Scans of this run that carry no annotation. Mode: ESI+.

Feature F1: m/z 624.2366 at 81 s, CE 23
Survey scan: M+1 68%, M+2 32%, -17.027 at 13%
438.879 778
391.725 812
326.925 969
279.191 792
277.858 859
256.149 999
176.084 823
75.974 773
71.012 782

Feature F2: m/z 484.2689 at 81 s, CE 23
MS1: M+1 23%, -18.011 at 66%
484.275 999
440.346 431
428.917 447
372.146 405
346.935 486
273.869 375
142.189 418
135.083 351

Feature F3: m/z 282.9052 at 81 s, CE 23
198.855 999
88.907 818
66.921 868

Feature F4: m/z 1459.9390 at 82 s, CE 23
1354.168 999
799.578 925
538.946 798
424.678 811
186.864 804
174.089 758
170.183 812

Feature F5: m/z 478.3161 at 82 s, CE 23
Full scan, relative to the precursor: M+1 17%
406.184 888
262.529 999
232.324 818
217.768 844
212.433 923
206.566 853
178.856 972
164.389 937
100.303 943
86.350 991
67.449 948

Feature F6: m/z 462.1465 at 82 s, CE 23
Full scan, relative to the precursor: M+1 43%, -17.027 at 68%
441.947 848
306.818 798
265.186 928
94.054 999
86.866 727
77.927 826

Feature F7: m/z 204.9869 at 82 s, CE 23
204.987 999
178.896 106
88.978 103

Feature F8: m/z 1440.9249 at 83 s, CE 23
1060.846 946
1018.543 999
490.426 960
188.860 975
181.947 969
153.168 905

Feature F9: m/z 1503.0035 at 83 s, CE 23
429.629 999
428.448 727
371.139 730
183.377 704
182.432 735

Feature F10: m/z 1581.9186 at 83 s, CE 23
1258.641 999
1047.045 965
502.350 969
406.672 900
195.611 878
190.473 841
186.873 736
174.912 922

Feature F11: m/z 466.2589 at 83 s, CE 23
302.057 819
292.144 902
273.009 965
269.945 999
231.007 945
64.907 922

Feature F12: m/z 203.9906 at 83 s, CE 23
203.990 999
170.041 134
101.986 136
66.961 129
49.952 129
49.052 131

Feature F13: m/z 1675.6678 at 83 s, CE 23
1209.774 582
1170.005 528
1145.552 651
469.742 569
458.915 518
443.094 575
392.476 526
324.020 539
308.673 494
257.698 529
243.339 618
241.522 518
202.089 999
168.142 572

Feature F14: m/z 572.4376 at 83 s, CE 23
256.041 960
249.083 999
237.877 986
229.859 885
218.030 969
195.138 917
108.115 930

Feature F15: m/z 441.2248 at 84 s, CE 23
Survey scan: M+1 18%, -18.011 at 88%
441.225 999
299.362 45
287.869 39
144.129 44

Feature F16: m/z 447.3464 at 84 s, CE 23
435.470 801
346.956 982
338.228 754
291.361 854
211.127 829
144.097 999
103.887 832
69.943 886

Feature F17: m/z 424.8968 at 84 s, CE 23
294.145 871
221.261 999
179.825 829
171.933 898
144.096 832
64.959 819

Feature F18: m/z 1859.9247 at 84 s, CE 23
1342.884 999
977.867 777
801.335 784
761.463 795
708.146 755
624.703 751
596.994 702
386.763 963
355.627 748
298.771 760
191.838 771
184.335 710
165.353 874
165.124 683

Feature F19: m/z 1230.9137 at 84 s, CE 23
854.682 958
181.798 946
176.157 910
160.891 978
149.943 999

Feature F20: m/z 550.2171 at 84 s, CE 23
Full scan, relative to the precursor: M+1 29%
349.343 833
191.167 849
155.106 999
104.131 979

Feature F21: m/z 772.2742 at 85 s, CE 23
540.149 621
261.801 663
202.066 999
169.210 755
163.184 609

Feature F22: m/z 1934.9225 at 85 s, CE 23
1807.210 999
633.491 968
395.083 900
240.625 922
231.187 927
210.437 909

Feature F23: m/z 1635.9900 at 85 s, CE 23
1076.154 712
839.306 650
747.787 699
726.318 651
724.117 745
716.270 664
467.947 780
449.952 582
409.801 643
348.915 738
283.929 713
283.738 674
267.047 632
202.066 999
178.921 749

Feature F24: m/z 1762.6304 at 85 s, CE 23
1408.313 748
746.181 706
534.846 679
308.858 681
298.940 694
290.247 643
202.089 999
155.145 794

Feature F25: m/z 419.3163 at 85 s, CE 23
255.818 799
217.009 836
208.916 961
188.878 840
182.196 847
158.945 999
148.879 806
59.982 941

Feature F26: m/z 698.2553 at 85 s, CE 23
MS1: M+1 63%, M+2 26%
667.817 595
589.369 655
579.504 563
525.706 522
230.998 592
202.089 999
164.062 590
129.824 581
104.105 695
83.028 501
77.935 530

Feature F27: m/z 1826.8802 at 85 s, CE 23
589.738 863
575.410 999
559.389 999
223.770 984
184.226 880

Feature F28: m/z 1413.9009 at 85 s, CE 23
496.952 876
465.923 878
352.889 976
326.981 984
304.953 923
249.733 891
175.816 999

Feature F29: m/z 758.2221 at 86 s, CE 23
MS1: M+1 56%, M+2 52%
679.485 45
503.107 625
429.089 547
415.036 455
369.124 60
359.029 398
355.070 371
341.018 145
323.952 45
299.062 999
295.103 58
281.052 248
239.095 160
235.842 50
225.043 89
221.085 158
167.836 41
149.045 76

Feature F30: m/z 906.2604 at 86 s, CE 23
429.088 999
364.850 551
355.071 803
303.138 447
157.910 517
94.936 513

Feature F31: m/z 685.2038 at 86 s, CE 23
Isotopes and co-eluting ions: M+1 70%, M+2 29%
571.911 267
432.088 999
431.088 719
430.090 562
429.088 427
361.025 373
360.031 360
359.028 273
356.072 247
355.075 290
321.268 240
300.188 228
286.348 248
239.094 329
202.089 443
154.954 244
80.948 276

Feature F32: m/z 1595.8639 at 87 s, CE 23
1408.975 990
1012.739 985
980.429 856
683.556 842
629.792 998
541.615 936
407.242 896
210.914 912
188.845 963
160.725 999

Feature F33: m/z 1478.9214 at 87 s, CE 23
921.013 817
862.871 768
811.861 961
557.037 999
380.378 715
291.756 752

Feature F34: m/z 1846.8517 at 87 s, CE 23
261.160 996
195.432 898
176.867 999
164.015 952

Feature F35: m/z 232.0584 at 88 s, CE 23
232.058 999
202.066 295
119.985 199
61.030 179
57.011 172
52.039 165

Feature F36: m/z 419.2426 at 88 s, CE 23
350.893 858
338.409 785
301.319 766
282.905 999
252.269 722
116.116 889

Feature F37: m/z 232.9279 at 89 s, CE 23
83.097 937
74.892 999

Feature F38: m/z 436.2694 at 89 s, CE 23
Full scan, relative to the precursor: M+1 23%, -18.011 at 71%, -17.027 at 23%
361.803 547
341.523 566
202.066 999
199.295 625
151.033 555

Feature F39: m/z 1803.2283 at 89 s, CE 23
1524.185 844
1473.039 889
1455.638 856
1154.900 948
227.802 999
159.622 759

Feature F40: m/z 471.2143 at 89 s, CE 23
471.215 999
300.947 202
247.287 237
202.089 379
129.128 198
93.888 189
88.978 190
69.968 226

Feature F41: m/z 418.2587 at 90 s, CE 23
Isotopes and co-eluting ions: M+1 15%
416.638 921
348.248 850
293.275 971
207.564 846
155.704 999
99.842 971
52.196 959

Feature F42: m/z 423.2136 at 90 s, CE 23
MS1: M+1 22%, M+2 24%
423.214 999
380.310 88
326.853 83
223.764 85
98.065 82

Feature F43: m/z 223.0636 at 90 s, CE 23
223.063 999
161.921 115
79.941 112
50.909 110

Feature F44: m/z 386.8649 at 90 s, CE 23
320.957 999
119.113 930
107.042 873

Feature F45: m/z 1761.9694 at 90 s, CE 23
1653.887 999
1471.203 872
753.231 859
435.997 798
277.572 985

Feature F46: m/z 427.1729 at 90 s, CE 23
427.173 999
317.840 153
245.232 145
224.929 141
208.757 147
165.837 192
102.082 138
92.089 140

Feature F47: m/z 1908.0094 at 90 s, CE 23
1877.698 792
1849.301 765
1843.739 947
1531.108 819
622.523 812
521.320 914
513.704 701
497.804 999
452.772 859
431.592 897
419.384 879
328.673 746
209.959 744
197.299 714
184.508 739
180.702 701
163.690 825
150.721 734

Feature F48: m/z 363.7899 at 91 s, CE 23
323.897 836
248.925 790
202.975 921
135.058 901
109.989 999

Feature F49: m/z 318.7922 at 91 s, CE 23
316.783 952
290.991 937
116.121 999
71.932 822
51.994 932

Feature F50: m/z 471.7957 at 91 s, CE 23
352.462 905
286.732 683
238.669 794
225.580 724
219.349 999
188.365 736
139.576 642
127.752 686
105.608 723
74.235 760
59.320 665
56.322 789
53.226 863

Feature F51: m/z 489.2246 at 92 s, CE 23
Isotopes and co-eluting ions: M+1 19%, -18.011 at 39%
489.225 999
419.802 63
308.236 59
292.805 67
278.036 84
157.204 68
64.910 56

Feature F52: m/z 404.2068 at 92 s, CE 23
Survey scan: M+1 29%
360.135 973
305.209 911
277.253 919
130.123 999

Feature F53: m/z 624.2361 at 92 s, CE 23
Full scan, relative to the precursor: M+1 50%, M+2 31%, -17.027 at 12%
612.292 846
333.057 799
296.756 940
295.105 900
289.084 864
263.948 824
80.945 798
68.976 999
68.089 788

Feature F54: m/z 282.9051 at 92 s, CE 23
100.789 782
84.657 798
74.920 761
72.787 824
70.867 852
65.187 844
57.550 999

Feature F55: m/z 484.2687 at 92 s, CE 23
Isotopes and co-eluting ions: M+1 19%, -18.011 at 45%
484.275 999
468.475 421
95.034 520
84.011 472
63.941 395

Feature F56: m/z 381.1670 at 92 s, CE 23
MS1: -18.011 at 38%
381.167 999
195.800 75
185.961 79
175.900 66
159.798 73
60.035 67

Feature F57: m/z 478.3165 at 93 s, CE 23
333.992 617
323.928 552
207.995 625
202.066 999
157.860 629
104.961 543

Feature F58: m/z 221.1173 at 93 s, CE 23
221.117 999
158.820 79
149.988 68
90.977 332
57.067 65
50.037 70

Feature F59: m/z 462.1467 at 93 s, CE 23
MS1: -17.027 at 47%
338.191 895
313.931 956
285.921 999
234.191 807
225.796 955
134.852 806
69.936 891
63.058 828

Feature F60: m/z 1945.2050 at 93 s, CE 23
1840.137 816
1194.551 807
834.035 715
760.997 788
656.461 999
621.846 876
597.316 767
515.954 746
385.411 750
320.922 753
212.456 710
198.318 771
197.600 694
190.675 732
174.263 819

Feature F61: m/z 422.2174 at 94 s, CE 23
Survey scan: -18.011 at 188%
413.785 739
381.068 999
375.101 971
171.793 739
122.957 797
53.980 887

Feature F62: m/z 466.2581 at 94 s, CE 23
308.123 888
218.252 886
204.850 874
111.091 963
88.978 999

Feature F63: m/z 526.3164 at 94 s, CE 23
289.178 900
180.393 984
164.257 851
138.472 894
123.758 868
106.726 987
94.052 954
93.883 815
91.270 848
76.617 999
69.164 850
58.685 952

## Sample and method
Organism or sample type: Homo sapiens
MS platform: Thermo Orbitrap Exploris 240
Run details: material: cultured fibroblast cells; time: 48 hours post infection; treatment: HCMV infection (TB40/E-GFP); strain: HFF-hTERT fibroblasts; sample source: Primary human fibroblast cells (HFF)
Project: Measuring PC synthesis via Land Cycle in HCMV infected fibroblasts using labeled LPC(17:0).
